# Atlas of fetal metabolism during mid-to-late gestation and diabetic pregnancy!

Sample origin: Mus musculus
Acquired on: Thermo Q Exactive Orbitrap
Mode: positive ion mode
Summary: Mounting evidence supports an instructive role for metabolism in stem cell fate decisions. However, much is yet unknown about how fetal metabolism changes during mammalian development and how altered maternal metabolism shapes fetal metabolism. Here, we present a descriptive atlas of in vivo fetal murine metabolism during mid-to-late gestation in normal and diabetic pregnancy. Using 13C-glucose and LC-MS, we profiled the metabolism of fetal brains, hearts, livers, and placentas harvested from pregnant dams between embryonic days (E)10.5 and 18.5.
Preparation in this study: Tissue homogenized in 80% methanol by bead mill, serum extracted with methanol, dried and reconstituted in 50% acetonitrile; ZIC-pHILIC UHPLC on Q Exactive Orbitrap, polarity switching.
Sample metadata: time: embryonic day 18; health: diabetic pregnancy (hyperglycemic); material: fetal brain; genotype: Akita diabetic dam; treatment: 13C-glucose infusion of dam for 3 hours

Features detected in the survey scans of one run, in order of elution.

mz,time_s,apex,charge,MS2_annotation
70.0658,351,1.8e6,1,
116.0570,354,3.9e6,1,
116.0527,354,7.5e5,1,
189.1230,354,5.1e5,1,
173.0918,354,2.9e5,-,
116.0707,357,2.9e8,1,
231.1335,357,7.4e6,1,C10H19N2O4+
138.0524,357,1.3e6,-,
117.0679,357,1.1e6,-,
116.0582,360,2.3e6,1,
143.0813,360,1.7e6,-,
116.0544,360,1.0e6,1,
165.0544,360,6.0e5,1,
116.0625,360,5.2e5,-,
116.0788,360,4.5e5,-,
116.0802,360,3.2e5,-,
120.0841,360,2.9e5,-,
116.0852,364,3.2e6,1,
116.0370,364,3.0e6,1,
116.1035,364,2.9e6,-,
327.1576,364,2.4e6,1,
133.0606,364,7.0e5,-,
136.0756,364,6.8e5,-,
158.0922,364,3.5e5,-,
248.1235,364,3.3e5,1,
160.1331,367,2.5e7,-,
182.0810,367,9.4e6,1,Tyrosine; C9H11NO3 [M+H]+
116.0381,367,2.4e6,1,
198.0887,367,1.4e6,1,
116.0815,367,3.3e5,-,
146.1173,370,4.2e6,-,C7H16NO2+
143.0814,370,2.7e6,1,
162.0590,370,1.1e6,-,
162.1685,370,1.1e6,1,
162.1045,370,9.8e5,-,
146.0809,370,9.4e5,1,C6H12NO3+
162.0897,370,7.9e5,-,
116.0754,370,7.4e5,1,
161.0919,370,4.3e5,-,
162.1063,373,1.5e6,-,
162.0559,373,1.4e6,-,
162.0868,373,4.6e5,-,
162.1021,373,4.1e5,-,
160.1867,373,3.8e5,-,
160.1277,373,3.2e5,-,
162.0936,373,2.9e5,-,
162.1122,376,2.0e8,1,C7H16NO3+
160.1332,376,3.9e7,1,
122.0812,376,2.0e6,1,
163.1095,376,7.0e5,1,
146.1174,379,9.0e6,1,C7H16NO2+
162.0567,379,1.8e6,1,
162.1193,379,1.5e6,-,
166.0529,379,1.2e6,1,Methionine sulfoxide; C5H11NO3S [M+H]+
197.0894,379,6.6e5,-,
160.0806,379,3.2e5,-,
175.1075,382,8.3e6,1,
385.1280,382,4.8e5,1,C14H20N6O5S [M+H]+
162.0991,382,3.5e5,-,
162.0831,385,3.2e5,-,
162.1256,385,3.1e5,-,
203.0524,391,1.3e6,1,
247.0574,391,6.1e5,1,
284.1335,391,5.6e5,1,
104.0709,394,2.8e6,1,
198.0970,394,5.3e5,1,
180.0865,394,5.1e5,1,
259.0921,398,2.7e6,1,
205.0681,404,2.9e6,1,
349.1169,404,1.9e6,1,C12H21N4O6S+
183.0862,404,9.5e5,1,
211.0882,404,3.6e5,-,
241.1291,404,3.1e5,1,
200.1127,404,3.0e5,1,
229.1180,407,2.4e6,1,
315.1578,407,2.9e5,1,
212.0948,410,2.4e7,1,C7H18NO4S+
191.1025,410,3.5e6,1,
276.1909,410,7.1e5,1,
233.0629,410,5.3e5,1,
148.0966,410,5.0e5,1,
120.0301,410,4.5e5,-,
120.0656,413,4.2e7,1,C4H10NO3+
102.0553,413,2.5e6,1,
263.0732,413,2.2e6,1,
74.0607,413,8.2e5,-,
331.1525,413,6.1e5,1,
310.1125,413,6.0e5,1,
194.0844,413,4.4e5,-,
332.0945,413,3.1e5,1,
266.1227,416,1.2e6,-,
120.0803,416,5.0e5,-,
272.1427,416,4.4e5,-,
120.0519,416,4.2e5,-,
267.1261,416,4.1e5,-,
360.1491,416,4.1e5,1,
132.0656,419,4.4e6,1,
280.0915,419,2.9e6,1,C8H20NO6P [M+Na]+
258.2195,419,1.3e6,1,
258.0034,419,7.3e5,-,
174.0872,419,6.4e5,-,
296.0654,419,3.5e5,-,
258.1362,419,3.4e5,-,
247.1397,419,3.4e5,1,
258.0547,419,3.1e5,-,
258.1096,422,2.1e8,1,C8H21NO6P+
515.2122,422,1.2e6,-,C16H41N2O12P2+
133.0734,422,1.0e6,-,
336.0866,422,9.3e5,1,
362.0829,422,8.8e5,1,
259.1073,422,6.9e5,-,
284.1059,422,6.8e5,-,
124.9990,422,4.2e5,-,
486.2199,422,3.7e5,-,
469.1971,422,3.7e5,-,
184.0731,422,2.9e5,-,
170.0574,422,2.8e5,-,
146.1174,425,2.9e6,-,C7H16NO2+
258.1238,425,1.1e6,-,
262.1026,425,6.8e5,2,
258.1279,425,3.9e5,-,
148.1242,425,3.9e5,-,
132.0356,428,3.6e6,1,
258.0639,428,1.3e6,1,
132.0991,428,1.2e6,-,
258.1510,428,1.0e6,-,
257.9962,428,6.0e5,-,
258.1212,428,5.9e5,-,
245.0799,428,4.1e5,-,
389.1787,431,5.4e6,1,
132.0672,431,4.1e6,1,
93.0654,431,1.3e6,-,
343.1637,431,7.7e5,1,
132.0357,434,1.1e7,1,
132.0556,434,2.8e6,-,
132.0690,434,2.5e6,-,
133.0987,434,3.3e5,-,
263.1457,437,2.7e7,1,C8H19N6O4+
90.0554,437,8.4e6,1,
132.0724,437,5.5e6,-,
215.0692,437,4.7e6,1,
132.0577,437,3.1e6,-,
149.0829,437,1.6e6,-,
132.0880,437,1.4e6,-,
465.0979,437,8.9e5,1,
125.9836,437,5.6e5,-,
590.1119,437,4.4e5,-,
72.0557,437,3.8e5,-,
132.0766,440,1.0e9,1,C4H10N3O2+
126.0221,440,6.8e7,1,
133.0798,440,4.7e7,1,
251.0361,440,1.6e7,1,C4H15N2O6S2+
133.0737,440,1.1e7,1,
143.0482,440,5.0e6,-,
376.0504,440,2.4e6,1,
501.0647,440,1.1e6,-,
218.0793,440,7.5e5,-,
626.0794,440,7.0e5,-,
518.0916,440,6.6e5,-,
127.0211,440,5.0e5,-,
393.0766,440,4.8e5,-,
264.1425,440,4.6e5,-,
167.0482,440,4.5e5,-,
87.0790,440,4.2e5,-,
257.0909,440,3.5e5,-,
132.0378,443,9.1e6,-,
132.0920,443,7.4e6,1,
132.0713,443,7.1e6,-,
132.0807,443,5.9e6,-,
132.0971,443,3.2e6,-,
132.0833,443,2.7e6,-,
108.0116,443,1.8e6,-,
132.0848,443,1.6e6,-,
126.0063,443,7.2e5,-,
361.1644,443,6.0e5,-,
148.0033,443,4.4e5,-,
126.0413,443,2.9e5,-,
132.0601,446,1.2e7,1,
132.0941,446,8.7e6,1,
132.1182,446,5.9e6,1,
230.0953,446,2.4e6,1,Ergothioneine; C9H15N3O2S [M+H]+
132.1146,446,2.1e6,-,
110.0272,446,1.7e6,-,
278.1453,446,7.0e5,-,
126.0075,446,6.9e5,-,
125.9852,446,6.6e5,-,
272.0904,446,4.7e5,-,
235.0413,446,4.3e5,-,
522.1194,446,3.5e5,-,
126.0261,446,3.2e5,-,
114.0663,449,1.8e6,-,
147.0948,449,7.2e5,-,
126.0384,449,5.9e5,-,
147.0815,449,5.0e5,-,
129.0658,449,4.0e5,-,
217.1290,449,3.4e5,-,
147.0761,453,1.2e8,1,Glutamine; C5H10N2O3 [M+H]+
348.0695,453,4.2e6,1,
664.1150,453,2.1e6,1,
110.0272,453,1.7e6,-,
